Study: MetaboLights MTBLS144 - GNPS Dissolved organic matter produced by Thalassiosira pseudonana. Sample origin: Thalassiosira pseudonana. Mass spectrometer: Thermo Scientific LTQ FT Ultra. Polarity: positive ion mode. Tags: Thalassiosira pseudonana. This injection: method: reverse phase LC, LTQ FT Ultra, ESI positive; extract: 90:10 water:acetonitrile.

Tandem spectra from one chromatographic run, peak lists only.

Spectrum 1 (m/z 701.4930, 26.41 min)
457.245:26 591.369:30 639.517:17 655.601:19 657.454:60 658.489:19 665.428:71 666.482:26 683.451:100 684.444:28

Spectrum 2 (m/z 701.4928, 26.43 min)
457.296:18 475.342:15 574.389:16 591.402:30 657.464:57 658.360:17 665.391:44 666.394:26 683.413:100 684.408:14

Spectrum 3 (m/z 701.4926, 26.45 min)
574.441:13 591.419:26 655.194:13 656.578:15 657.398:49 658.417:22 665.389:46 666.268:24 683.366:100 684.459:17

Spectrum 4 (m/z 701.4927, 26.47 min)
457.301:11 474.314:11 574.373:13 591.454:25 657.513:41 658.436:22 665.346:48 666.374:21 683.411:100 684.359:16

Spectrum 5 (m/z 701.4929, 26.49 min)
457.290:16 574.407:16 591.447:23 639.500:16 657.379:55 658.500:19 665.429:58 666.514:26 683.432:100 684.435:27

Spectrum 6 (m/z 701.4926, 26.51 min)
457.356:17 474.302:16 574.577:12 591.447:28 657.491:49 658.292:13 665.381:57 666.449:23 683.419:100 684.474:29

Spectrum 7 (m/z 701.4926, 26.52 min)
431.344:19 457.264:20 474.325:30 574.365:21 591.352:36 657.418:55 658.520:24 665.415:48 666.486:20 683.458:100

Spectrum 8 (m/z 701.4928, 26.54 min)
457.266:11 591.399:17 639.468:10 657.389:29 658.384:8 665.446:24 666.438:15 683.399:54 684.396:11 701.495:100

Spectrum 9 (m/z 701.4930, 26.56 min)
457.186:18 591.552:30 632.752:16 656.372:15 657.394:64 658.454:15 665.525:68 666.370:28 683.387:100 684.368:28

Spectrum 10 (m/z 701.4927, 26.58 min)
457.205:17 474.219:14 475.334:14 574.361:15 591.410:22 657.420:58 658.457:21 665.458:62 666.339:21 683.373:100

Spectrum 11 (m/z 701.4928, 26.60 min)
457.220:25 475.323:14 591.355:23 617.333:14 657.437:55 658.391:20 665.367:64 666.432:29 683.492:100 684.471:17

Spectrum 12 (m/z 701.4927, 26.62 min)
457.323:18 574.378:17 591.403:27 592.467:11 657.422:53 658.464:21 665.338:59 666.461:20 683.358:100 684.384:22

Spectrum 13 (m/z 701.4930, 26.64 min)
457.302:15 475.264:14 574.409:13 591.359:26 657.451:58 658.391:21 665.433:43 666.492:20 683.440:100 684.447:16

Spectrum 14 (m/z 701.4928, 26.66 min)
457.257:23 574.406:18 591.463:20 656.363:13 657.438:49 658.352:24 665.420:58 666.362:30 683.367:100 684.448:23

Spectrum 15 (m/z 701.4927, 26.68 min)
457.322:17 574.429:13 591.415:25 655.446:15 657.409:52 658.484:20 665.421:71 666.407:17 683.393:100 684.369:11

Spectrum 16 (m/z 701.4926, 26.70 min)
457.267:23 574.396:16 591.419:21 639.485:16 657.512:62 658.351:15 665.426:57 666.359:22 683.388:100 684.365:17

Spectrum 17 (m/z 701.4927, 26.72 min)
457.296:18 475.426:16 591.430:22 657.369:46 658.480:18 659.300:18 665.389:64 666.404:23 683.443:100 684.425:21

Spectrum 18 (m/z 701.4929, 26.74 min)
457.302:17 574.467:17 591.389:31 639.523:14 657.439:48 658.574:26 665.441:43 666.433:25 683.461:100 684.439:17

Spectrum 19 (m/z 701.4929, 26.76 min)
457.326:15 573.517:13 574.474:18 591.332:22 657.449:43 658.436:22 665.332:57 666.441:28 683.441:100 684.276:19

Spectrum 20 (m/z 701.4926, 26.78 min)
457.256:16 574.425:16 591.463:18 655.441:12 657.394:40 658.456:20 665.403:50 666.464:27 683.378:100 684.456:17

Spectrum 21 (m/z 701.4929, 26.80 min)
457.284:17 591.366:27 639.530:17 656.383:15 657.429:63 658.468:29 665.340:54 666.448:25 683.485:100 684.381:26

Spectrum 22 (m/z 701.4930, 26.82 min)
457.349:15 591.383:29 639.351:15 656.467:14 657.450:64 658.417:21 665.408:55 666.515:24 683.388:100 684.362:25

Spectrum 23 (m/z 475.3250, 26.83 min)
339.096:20 365.328:18 406.047:9 406.964:100 414.245:30 428.982:9 431.329:17 432.214:39 433.318:20 457.218:27

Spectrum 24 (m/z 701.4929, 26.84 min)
457.342:21 475.284:12 574.447:14 591.398:22 657.442:50 658.469:13 665.382:55 666.495:19 683.354:100 684.425:20

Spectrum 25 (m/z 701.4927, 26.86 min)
457.252:22 574.405:22 591.352:27 639.501:12 657.403:52 658.457:20 665.446:51 666.407:21 683.428:100 684.499:15

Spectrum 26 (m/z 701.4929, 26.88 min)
457.288:22 475.282:16 591.451:28 639.451:14 657.417:54 658.440:20 665.380:57 666.460:33 683.400:100 684.381:20

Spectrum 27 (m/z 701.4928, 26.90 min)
457.397:15 475.301:15 574.443:15 591.430:18 655.438:10 657.478:49 658.424:16 665.399:50 666.478:29 683.399:100

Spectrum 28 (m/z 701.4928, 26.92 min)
457.315:17 475.354:16 574.532:16 591.443:26 657.393:45 658.371:20 665.418:53 666.447:25 683.393:100 684.417:19

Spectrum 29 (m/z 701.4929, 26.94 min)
457.292:18 574.386:17 591.339:21 639.432:14 657.435:42 658.399:27 665.391:61 666.538:23 683.424:100 684.371:15

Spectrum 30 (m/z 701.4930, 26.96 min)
457.318:16 574.428:16 591.370:19 639.339:19 657.531:56 658.466:19 665.369:39 666.344:23 683.487:100 684.432:16

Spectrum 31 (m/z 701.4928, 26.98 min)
457.329:18 591.384:23 639.419:15 656.397:14 657.461:45 658.375:21 665.451:55 666.460:24 683.414:100 684.480:19

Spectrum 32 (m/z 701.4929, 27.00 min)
457.250:27 475.346:18 591.345:24 639.412:19 657.462:45 658.528:24 665.413:64 666.427:21 683.353:100 684.372:21

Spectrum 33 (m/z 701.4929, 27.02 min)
457.222:19 475.315:15 574.331:19 591.488:17 657.369:43 658.464:25 665.428:55 666.386:36 683.390:100 684.453:19

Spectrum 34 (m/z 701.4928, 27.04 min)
457.220:16 574.374:18 591.439:22 639.500:16 657.479:45 658.520:17 665.473:61 666.459:24 683.464:100 684.403:17

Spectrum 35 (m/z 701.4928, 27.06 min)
457.285:23 574.389:13 591.362:26 639.370:17 657.488:42 658.464:28 665.494:49 666.468:20 683.400:100 684.391:16

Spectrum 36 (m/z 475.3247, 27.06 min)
339.006:26 365.310:18 406.954:100 415.122:17 417.033:20 429.002:14 431.237:18 439.315:21 457.295:17 458.253:11

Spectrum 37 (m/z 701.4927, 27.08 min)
457.225:19 574.333:17 591.356:25 655.280:13 657.427:61 658.474:18 665.467:56 666.377:25 683.433:100 684.447:17

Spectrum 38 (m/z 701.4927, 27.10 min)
457.251:19 574.372:20 591.374:26 639.411:17 657.498:46 658.434:15 665.420:65 666.401:21 683.423:100 684.444:21

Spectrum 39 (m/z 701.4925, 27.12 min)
457.307:21 475.379:15 574.318:17 591.423:25 657.389:53 658.429:18 665.356:63 666.386:21 683.425:100 684.344:14

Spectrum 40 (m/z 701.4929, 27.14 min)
457.299:18 574.391:13 591.468:25 656.592:18 657.486:48 658.495:16 665.417:56 666.424:27 683.439:100 684.393:20

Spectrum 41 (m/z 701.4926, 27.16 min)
457.341:20 574.531:14 591.427:33 639.435:15 657.438:49 658.514:12 665.431:61 666.412:25 683.458:100 684.488:15

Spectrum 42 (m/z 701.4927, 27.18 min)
457.362:18 574.333:15 591.353:26 656.304:16 657.511:39 658.451:30 665.433:54 666.467:18 683.442:100 684.404:13

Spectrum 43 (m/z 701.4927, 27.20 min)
457.352:17 591.399:31 639.474:16 655.419:16 657.355:56 658.446:19 665.417:56 666.585:25 683.477:100 684.400:20

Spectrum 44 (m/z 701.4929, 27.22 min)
457.247:17 475.214:13 591.376:23 640.446:10 657.483:52 658.472:16 665.431:60 666.276:27 683.406:100 684.452:22

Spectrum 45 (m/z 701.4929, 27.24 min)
457.344:16 591.424:29 639.461:18 656.393:15 657.447:48 658.430:17 665.344:62 666.436:26 683.429:100 684.466:20

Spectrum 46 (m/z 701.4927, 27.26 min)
457.350:23 574.288:14 591.402:37 639.425:19 657.455:50 658.387:19 665.388:45 666.399:28 683.444:100 684.403:20

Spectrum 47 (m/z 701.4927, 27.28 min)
457.383:16 591.399:31 639.248:16 641.388:15 657.506:46 658.473:19 665.340:69 666.449:27 683.442:100 684.475:18

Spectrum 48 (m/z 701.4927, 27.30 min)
457.297:19 574.382:14 591.578:25 656.402:12 657.465:51 658.414:19 665.348:49 666.467:24 683.472:100 684.471:19

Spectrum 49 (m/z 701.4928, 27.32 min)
457.333:11 591.428:18 639.375:8 654.911:7 657.545:25 665.431:19 666.425:15 683.501:48 684.458:9 701.490:100

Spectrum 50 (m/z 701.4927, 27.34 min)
457.330:17 591.341:18 639.415:13 655.419:14 657.474:56 658.420:20 665.398:54 666.423:25 683.457:100 684.448:18

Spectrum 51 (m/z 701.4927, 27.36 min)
457.351:29 475.244:21 591.395:31 639.502:31 657.428:62 658.371:27 665.388:67 666.459:24 683.383:100 684.427:23

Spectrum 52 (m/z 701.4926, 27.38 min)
457.342:17 475.333:11 591.367:20 639.485:11 657.483:39 658.423:18 665.379:38 666.496:20 683.507:100 684.478:17

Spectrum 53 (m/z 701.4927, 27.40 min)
457.232:19 574.323:16 591.312:26 655.381:15 657.405:58 658.294:16 665.435:72 666.446:30 683.400:100 684.442:26

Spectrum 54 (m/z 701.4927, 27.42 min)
457.233:25 574.407:20 591.434:27 640.382:15 657.405:58 658.460:19 665.466:55 666.425:19 683.431:100 684.443:17

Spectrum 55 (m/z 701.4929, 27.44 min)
574.447:7 591.319:11 655.276:8 657.471:20 658.377:8 665.436:31 666.509:15 683.398:36 684.621:9 701.497:100

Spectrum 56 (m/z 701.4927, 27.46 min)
457.248:19 574.382:18 591.331:21 655.311:17 656.350:21 657.429:60 665.463:54 666.299:21 683.305:100 684.423:24

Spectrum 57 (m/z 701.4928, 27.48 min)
457.269:16 591.464:36 640.422:14 657.393:41 658.550:26 659.432:15 665.465:61 666.369:26 683.355:100 684.591:13

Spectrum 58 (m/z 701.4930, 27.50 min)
457.243:16 475.255:15 574.368:16 591.519:21 657.420:47 658.547:19 665.478:44 666.401:29 683.457:100 684.369:18

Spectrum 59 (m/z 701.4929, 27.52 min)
541.216:12 574.354:18 591.430:29 655.362:14 657.421:35 658.440:19 665.391:49 666.383:24 683.430:100 684.408:15

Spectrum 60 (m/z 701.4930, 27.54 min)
457.224:17 574.486:18 591.379:19 639.444:19 657.330:44 658.475:20 665.396:47 666.420:21 683.387:100 684.457:24

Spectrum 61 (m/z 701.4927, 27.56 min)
457.214:23 591.406:36 639.441:14 640.444:15 657.418:44 658.510:20 665.453:64 666.413:25 683.387:100 684.571:16

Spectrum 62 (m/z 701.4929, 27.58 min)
457.300:15 574.381:12 591.425:23 657.373:36 658.455:23 664.964:13 665.471:38 666.348:14 683.419:100 684.498:12

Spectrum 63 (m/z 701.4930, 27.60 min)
457.261:24 475.282:14 574.375:19 591.402:23 657.506:47 658.453:18 665.346:60 666.311:27 683.426:100 684.531:19

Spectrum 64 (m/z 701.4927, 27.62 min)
457.193:16 573.432:20 574.463:15 591.352:36 655.444:13 657.435:45 658.476:17 665.482:45 683.370:100 684.471:12

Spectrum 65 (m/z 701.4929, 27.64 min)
457.262:21 591.400:28 639.541:16 656.284:17 657.385:46 658.390:17 665.341:68 666.369:26 683.410:100 684.206:21

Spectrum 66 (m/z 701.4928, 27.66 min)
457.219:16 574.322:15 591.368:18 656.431:12 657.439:48 658.447:23 665.349:48 666.396:14 683.417:100 684.286:15

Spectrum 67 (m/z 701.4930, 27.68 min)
457.287:18 574.400:17 591.354:37 655.432:22 657.420:53 658.446:27 665.286:53 666.448:18 683.418:100 684.445:15

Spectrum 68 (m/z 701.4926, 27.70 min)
591.444:30 617.499:17 639.448:22 657.475:65 658.522:26 659.442:17 665.454:77 666.470:23 683.409:100 684.478:20

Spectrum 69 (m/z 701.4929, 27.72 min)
457.224:25 574.332:21 591.360:32 655.317:23 657.425:66 658.298:22 665.487:44 666.541:33 683.473:100 684.498:23

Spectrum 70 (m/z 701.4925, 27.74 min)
457.301:16 475.264:15 574.406:16 591.522:20 657.277:46 658.426:21 665.325:58 666.570:31 683.389:100 684.468:17

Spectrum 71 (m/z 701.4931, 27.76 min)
457.359:13 475.362:14 591.453:24 639.469:17 655.478:15 657.448:44 665.438:45 666.381:30 683.377:100 684.498:13

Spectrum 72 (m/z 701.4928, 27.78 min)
457.199:12 574.451:17 591.427:19 655.429:10 657.410:32 658.403:13 665.365:43 666.406:21 683.458:100 684.453:11

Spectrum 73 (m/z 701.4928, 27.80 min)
457.286:18 591.304:29 639.332:14 640.390:15 657.455:62 658.375:27 665.426:57 666.431:23 683.405:100 684.504:19

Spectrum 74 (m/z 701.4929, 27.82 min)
457.393:17 475.180:14 591.389:27 655.475:14 657.494:57 658.417:17 665.408:71 666.402:28 683.439:100 684.487:17

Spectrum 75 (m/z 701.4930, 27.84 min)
457.297:22 574.355:20 591.365:18 639.529:16 657.455:49 658.482:17 665.442:55 666.454:29 683.432:100 684.306:20

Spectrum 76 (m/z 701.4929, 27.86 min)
457.375:20 574.451:15 591.496:35 639.473:14 657.377:45 658.487:28 665.399:41 666.399:21 683.429:100 684.455:20

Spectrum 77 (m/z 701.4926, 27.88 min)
457.306:18 474.277:14 591.446:23 655.442:14 657.461:47 658.481:17 665.424:52 666.518:16 683.443:100 684.403:17

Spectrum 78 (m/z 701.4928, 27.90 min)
419.386:15 457.202:17 574.391:14 591.353:23 657.426:31 658.478:19 665.495:51 666.468:24 683.315:100 684.522:13

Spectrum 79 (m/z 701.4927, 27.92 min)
457.414:22 591.393:24 639.421:11 655.052:13 657.366:46 658.513:20 665.353:48 666.455:23 683.429:100 684.484:14

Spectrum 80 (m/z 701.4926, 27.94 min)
457.308:20 564.639:14 591.449:25 639.444:14 657.390:44 658.473:19 665.333:47 666.428:25 683.449:100 684.482:19

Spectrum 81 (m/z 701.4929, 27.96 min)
457.149:13 474.383:11 574.228:12 591.425:21 657.434:43 658.349:9 665.474:51 666.425:16 683.437:100 684.452:16

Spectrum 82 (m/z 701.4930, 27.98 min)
457.318:24 574.378:20 591.340:19 639.631:17 657.350:35 658.251:27 665.431:37 666.525:25 683.518:100 684.467:13

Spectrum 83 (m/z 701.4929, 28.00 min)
457.276:14 574.370:18 591.342:15 639.405:12 657.485:38 658.391:26 665.458:54 666.514:15 683.485:100 684.409:19

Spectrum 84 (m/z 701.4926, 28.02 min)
457.236:17 475.199:14 574.351:19 591.471:24 657.399:54 658.477:19 665.397:47 666.475:19 683.403:100 684.572:15

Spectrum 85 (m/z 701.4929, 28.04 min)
457.284:25 574.364:18 591.432:27 639.482:12 657.379:57 658.384:17 665.447:60 666.382:25 683.390:100 684.456:12

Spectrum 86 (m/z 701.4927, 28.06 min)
457.262:24 475.437:17 591.375:33 639.492:15 657.339:64 658.346:28 665.471:52 666.400:17 683.397:100 684.533:20

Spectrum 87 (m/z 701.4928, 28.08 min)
457.245:15 591.514:28 639.377:14 640.412:14 657.405:54 658.459:25 665.385:63 666.438:30 683.406:100 684.406:21

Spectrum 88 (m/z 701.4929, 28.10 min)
475.353:14 574.435:19 591.420:24 639.427:15 657.446:58 658.353:15 665.377:68 666.417:22 683.443:100 684.347:15

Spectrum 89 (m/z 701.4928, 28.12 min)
457.297:23 574.358:23 591.310:26 639.285:14 657.458:42 658.401:14 665.375:65 666.463:19 683.455:100 684.461:16

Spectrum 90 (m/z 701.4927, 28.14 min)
457.232:15 574.308:20 591.457:33 657.379:54 658.543:22 659.390:14 665.450:62 666.441:26 683.383:100 684.408:18

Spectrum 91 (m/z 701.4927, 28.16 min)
457.335:20 591.445:27 639.477:20 655.413:15 657.385:53 658.454:27 665.449:63 666.509:26 683.413:100 684.393:17

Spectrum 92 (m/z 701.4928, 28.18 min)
457.242:22 573.746:11 591.389:30 592.418:11 657.500:52 658.491:19 665.482:51 666.523:25 683.432:100 684.456:23

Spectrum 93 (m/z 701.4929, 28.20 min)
574.379:17 591.396:35 632.714:16 639.426:15 657.425:58 658.342:29 665.308:54 666.408:23 683.450:100 684.344:28

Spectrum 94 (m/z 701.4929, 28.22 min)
457.244:18 574.393:12 591.299:23 592.473:11 656.378:16 657.377:46 658.383:16 665.378:43 666.428:24 683.335:100

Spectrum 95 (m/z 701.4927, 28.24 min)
457.249:16 591.351:22 617.403:11 640.429:14 657.446:41 658.425:18 665.314:41 666.509:19 683.444:100 684.359:14

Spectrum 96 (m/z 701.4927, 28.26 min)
574.349:19 591.420:22 592.478:15 639.478:18 657.464:41 658.428:14 665.395:51 666.462:28 683.382:100 684.364:20

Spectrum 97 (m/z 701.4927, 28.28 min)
457.298:15 458.377:15 591.374:17 632.791:14 657.419:51 658.430:16 665.430:49 666.446:17 683.429:100 684.460:16

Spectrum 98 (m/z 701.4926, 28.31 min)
457.280:22 475.373:20 591.394:28 639.616:15 657.359:47 658.370:21 665.431:54 666.506:24 683.396:100 684.591:36

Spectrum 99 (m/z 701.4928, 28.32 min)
457.320:29 574.419:26 591.343:26 592.422:15 657.412:49 658.341:22 665.449:52 666.461:24 683.420:100 684.370:21

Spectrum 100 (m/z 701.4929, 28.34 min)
457.308:17 541.401:14 574.416:28 591.382:31 639.440:15 657.433:47 658.540:17 665.416:53 683.431:100 684.470:23
